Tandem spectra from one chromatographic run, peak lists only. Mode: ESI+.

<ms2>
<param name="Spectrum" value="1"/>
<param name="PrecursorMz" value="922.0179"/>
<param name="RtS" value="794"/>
<x>263.1474 299.0243 301.1404 304.2679 621.9796 644.0254 759.6074 922.0200</x>
<intensity>4.9 5.5 29.2 4.6 4.6 9.3 5.0 100.0</intensity>
</ms2>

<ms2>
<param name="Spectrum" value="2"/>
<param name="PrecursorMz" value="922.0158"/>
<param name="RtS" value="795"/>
<x>301.1417 602.0427 621.9929 644.0051 645.0088 677.9439 922.0156</x>
<intensity>41.0 7.0 5.8 7.6 5.3 6.3 100.0</intensity>
</ms2>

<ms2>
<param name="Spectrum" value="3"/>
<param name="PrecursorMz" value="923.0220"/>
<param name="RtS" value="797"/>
<x>301.1388 302.1220 478.7321 643.9169 796.3983 923.0207</x>
<intensity>100.0 16.1 9.4 10.0 10.8 31.4</intensity>
</ms2>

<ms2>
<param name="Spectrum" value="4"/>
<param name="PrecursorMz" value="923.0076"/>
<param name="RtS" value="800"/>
<x>301.0946 301.1341 302.1486 599.1561 733.8470 922.9995</x>
<intensity>21.2 100.0 31.4 11.2 10.7 46.6</intensity>
</ms2>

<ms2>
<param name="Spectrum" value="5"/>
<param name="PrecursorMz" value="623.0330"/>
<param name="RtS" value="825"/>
<x>125.9930 269.9390 274.9297 287.9496 289.9443 290.9280 291.9365 311.9450 329.9613 331.9520 333.9486 349.9644 351.9607 352.9493 353.9515 371.9669 373.9669 391.9773 393.9699 395.9733 413.9769 415.9729 416.9502 455.9863 457.9872 475.9923 477.9887 478.9831 540.0056 541.0072 558.0181 559.0199 623.0327</x>
<intensity>3.5 4.3 3.6 5.5 6.8 4.4 4.8 3.9 4.4 11.4 4.8 4.5 11.4 3.7 4.6 3.5 5.2 4.1 26.3 4.3 13.9 16.1 4.3 20.3 7.3 23.3 40.9 5.3 100.0 11.6 34.7 3.5 97.1</intensity>
</ms2>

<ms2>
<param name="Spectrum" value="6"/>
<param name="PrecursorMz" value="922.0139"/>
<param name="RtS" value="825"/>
<x>301.1400 302.1393 419.9789 529.8531 622.0469 922.0219</x>
<intensity>14.6 5.9 4.3 5.4 7.4 100.0</intensity>
</ms2>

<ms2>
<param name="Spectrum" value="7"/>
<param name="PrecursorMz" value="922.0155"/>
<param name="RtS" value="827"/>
<x>301.1390 383.9699 421.8037 470.9651 644.0240 789.9656 922.0045</x>
<intensity>36.9 6.1 5.8 5.5 5.7 5.8 100.0</intensity>
</ms2>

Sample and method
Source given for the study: animalia
MS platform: maXis
Preparation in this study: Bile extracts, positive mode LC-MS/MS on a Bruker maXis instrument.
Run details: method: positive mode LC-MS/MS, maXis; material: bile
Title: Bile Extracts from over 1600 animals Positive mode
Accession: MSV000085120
